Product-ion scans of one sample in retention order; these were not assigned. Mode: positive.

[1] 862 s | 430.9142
90.9487 8.1, 90.9761 18.0, 124.0764 6.2, 158.9615 35.3, 191.0111 6.5, 192.8945 5.3
216.9240 6.5, 226.9528 100.0, 231.0889 5.8, 294.9502 10.6, 327.1341 6.9, 392.9766 7.6
428.2953 7.1, 429.3344 6.2

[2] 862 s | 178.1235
120.0603 10.5, 122.0958 10.5, 135.0956 8.6, 178.1222 100.0

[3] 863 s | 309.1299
90.9750 12.4, 134.0858 11.0, 168.0312 5.7, 175.0353 7.1, 179.0699 7.8, 229.1443 12.0
238.9296 8.1, 242.9245 14.5, 249.1297 8.5, 265.9849 9.9, 291.1850 9.5, 307.1453 6.0
307.1762 7.8, 309.1294 100.0

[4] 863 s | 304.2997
91.0559 10.2, 92.0571 10.7, 104.0105 11.6, 141.0478 12.9, 163.0877 7.1, 168.0364 8.0
197.1537 10.2, 212.2381 74.2, 238.8771 9.3, 238.9074 8.9, 246.0950 8.0, 299.9074 8.0
302.2978 8.9, 304.2953 100.0

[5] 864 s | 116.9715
92.9499 3.4, 116.9722 100.0

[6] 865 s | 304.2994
90.9795 15.4, 92.0383 7.8, 121.0775 10.2, 147.0105 5.1, 152.0788 4.5, 168.0325 6.0
212.1946 5.7, 212.2337 22.9, 213.2461 8.7, 238.9093 6.0, 251.9126 7.5, 262.1184 8.4
279.8200 5.7, 304.3008 100.0

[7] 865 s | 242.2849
90.9755 25.8, 135.0016 9.2, 159.0750 8.5, 160.9516 10.6, 173.0158 4.9, 175.0390 8.8
175.9541 9.9, 177.9764 7.8, 196.9682 6.0, 225.1442 7.4, 231.9123 10.2, 242.2855 100.0

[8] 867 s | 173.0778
130.0600 11.0, 131.0622 7.2, 131.1101 5.4, 148.0867 4.3, 173.0779 100.0

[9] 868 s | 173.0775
171.9762 4.6, 172.0911 14.7, 173.0777 100.0, 173.5718 4.2

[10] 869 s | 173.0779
132.0822 4.2, 154.1162 3.8, 157.0801 6.1, 173.0762 100.0

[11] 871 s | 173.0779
90.9787 7.1, 130.0581 21.2, 145.0739 5.5, 157.0907 7.6, 173.0766 100.0

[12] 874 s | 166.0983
83.0623 7.3, 107.0584 8.1, 110.0937 5.5, 124.0867 68.9, 125.0870 10.4, 126.0981 11.8
131.9699 6.4, 137.1090 8.3, 137.9672 5.9, 138.0944 5.9, 148.0935 5.7, 149.0928 5.9
150.0694 7.6, 166.0977 100.0

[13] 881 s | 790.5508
124.9992 7.7, 164.0058 5.3, 184.0729 100.0, 185.0769 9.0, 186.0759 6.5, 603.5323 13.4
604.5375 6.1, 605.5494 35.2, 606.5560 18.0, 607.5575 5.9, 786.5978 14.1, 787.6055 17.3
788.6064 8.9, 790.5488 24.4

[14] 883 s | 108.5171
87.0056 23.0, 88.0052 28.3, 88.0365 26.5, 97.0676 37.2, 98.0118 100.0, 98.9523 18.6
106.0128 27.4

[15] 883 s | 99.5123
88.0046 50.8, 89.0025 8.1, 96.0089 6.9, 96.9865 6.2, 97.0097 100.0, 97.0434 4.8
98.0067 16.8

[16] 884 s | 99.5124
79.0003 6.4, 88.0041 25.2, 89.0031 7.5, 97.0096 100.0, 98.0086 10.3

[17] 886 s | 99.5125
74.9368 5.2, 87.0046 17.8, 88.0046 31.7, 89.9505 4.7, 95.1228 4.1, 96.0088 23.0
97.0090 100.0, 98.0063 13.0

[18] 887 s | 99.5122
78.9991 4.1, 87.0040 4.9, 88.0046 36.7, 97.0095 100.0, 98.0066 16.1

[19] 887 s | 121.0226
78.9292 81.9, 81.9031 45.8, 88.0047 45.8, 88.0250 100.0, 97.0093 73.6, 98.0066 47.2
102.9508 43.1, 104.0186 56.9, 107.0240 38.9, 109.9875 48.6, 110.0147 40.3, 115.9643 45.8
117.9585 72.2, 117.9840 47.2

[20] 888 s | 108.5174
78.0139 17.7, 85.9479 4.0, 86.0055 15.1, 87.0052 13.3, 88.0050 19.9, 89.0016 10.0
95.0341 6.0, 96.0100 6.9, 97.0090 26.7, 98.0130 100.0, 100.0104 6.0, 104.0158 4.9
104.9995 5.8, 106.0147 45.4

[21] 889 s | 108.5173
77.0038 4.9, 78.0011 11.3, 86.0062 28.2, 87.0033 74.7, 88.0056 5.8, 90.9478 4.7
95.0108 19.4, 96.0091 52.9, 97.0086 25.8, 97.9920 5.7, 98.0139 100.0, 105.0139 13.7
106.0164 6.4

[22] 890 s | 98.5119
77.9994 7.6, 86.0053 6.7, 87.0042 100.0, 88.0045 17.7, 90.9478 4.6, 95.0090 5.5
96.0090 83.6, 97.0091 41.7

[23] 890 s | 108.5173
76.9994 9.2, 77.9991 10.3, 78.0127 4.2, 86.0072 35.0, 87.0042 100.0, 90.9448 4.3
95.0115 26.9, 96.0091 91.9, 97.9512 6.3, 98.0143 20.9, 99.9473 4.9, 104.0162 9.7
105.0133 8.6, 105.9973 7.5

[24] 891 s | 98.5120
77.9997 6.8, 86.0064 4.7, 87.0041 100.0, 90.9470 5.1, 95.0119 5.2, 96.0094 96.0
97.0117 11.6

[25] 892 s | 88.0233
77.0025 7.5, 77.9979 29.6, 78.9995 5.6, 86.0061 100.0

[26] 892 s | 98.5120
77.9988 4.3, 86.0059 4.1, 87.0043 100.0, 95.0125 5.2, 96.0090 85.9, 97.0102 4.1

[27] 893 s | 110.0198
77.9989 10.9, 86.0070 5.7, 87.0044 100.0, 95.0112 4.8, 96.0094 66.4, 98.0142 7.6
99.0128 34.2, 99.9473 5.0, 105.0144 9.9, 110.0209 4.4

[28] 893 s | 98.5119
77.9998 5.6, 86.0059 7.2, 87.0043 100.0, 96.0091 93.6, 97.0102 5.3

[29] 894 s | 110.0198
77.9991 12.2, 86.0062 9.9, 87.0042 100.0, 95.0104 4.5, 96.0094 76.8, 98.0143 9.6
99.0132 46.8, 99.9479 6.2, 105.0141 7.4, 108.0175 5.3, 110.0207 5.2

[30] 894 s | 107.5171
79.0245 57.5, 86.0057 100.0, 88.9516 32.3, 94.9917 19.8, 95.0115 89.8, 96.0090 21.6
97.0147 24.0, 97.9519 29.9, 104.0141 40.7, 104.9990 24.5, 105.9989 22.2

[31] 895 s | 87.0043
78.9957 12.2, 87.0042 100.0

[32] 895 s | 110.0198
77.9987 6.9, 86.0064 7.3, 87.0042 100.0, 95.0114 4.3, 96.0093 65.9, 98.0146 6.7
99.0134 31.0, 105.0141 7.5

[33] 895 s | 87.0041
77.0023 20.9, 77.9991 12.4, 87.0046 100.0

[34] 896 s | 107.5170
75.0327 17.3, 79.0203 31.2, 86.0063 100.0, 86.0596 14.6, 88.9511 33.8, 93.0154 12.7
95.0086 33.1, 97.9520 35.8, 97.9852 12.3, 104.0126 17.3, 104.9993 12.3

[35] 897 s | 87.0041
77.0003 13.6, 78.0023 13.3, 84.0141 8.2, 85.0050 8.5, 87.0038 100.0

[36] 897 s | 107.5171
77.0037 22.5, 79.0204 55.0, 85.9746 31.4, 86.0059 100.0, 88.9310 17.2, 88.9644 17.2
89.9387 17.7, 92.0053 16.6, 95.0120 48.5, 96.0114 45.6, 97.9874 56.2, 104.0133 33.7
104.9988 22.5, 105.9967 27.2

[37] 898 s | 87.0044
77.9993 4.8, 81.9366 1.3, 82.9957 1.4, 84.9607 8.2, 87.0045 100.0

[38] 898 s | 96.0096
77.9998 7.7, 86.0069 39.3, 87.0046 100.0, 90.9475 9.8, 96.0091 57.3

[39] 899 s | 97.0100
77.9991 8.1, 86.0071 6.9, 87.0045 100.0, 90.9478 6.8, 95.0117 4.3

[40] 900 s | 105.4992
79.0205 100.0, 85.9475 30.9, 87.0066 40.7, 89.9581 25.9, 90.0186 29.6, 90.9483 50.6
93.9533 53.1, 94.0105 32.1, 95.9523 51.9, 96.0099 37.0, 99.9331 24.7, 99.9586 29.6

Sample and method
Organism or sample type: Mus musculus
Instrument: maXis
Preparation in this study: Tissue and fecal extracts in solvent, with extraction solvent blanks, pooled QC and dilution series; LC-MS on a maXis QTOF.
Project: CalTech murine model autism study
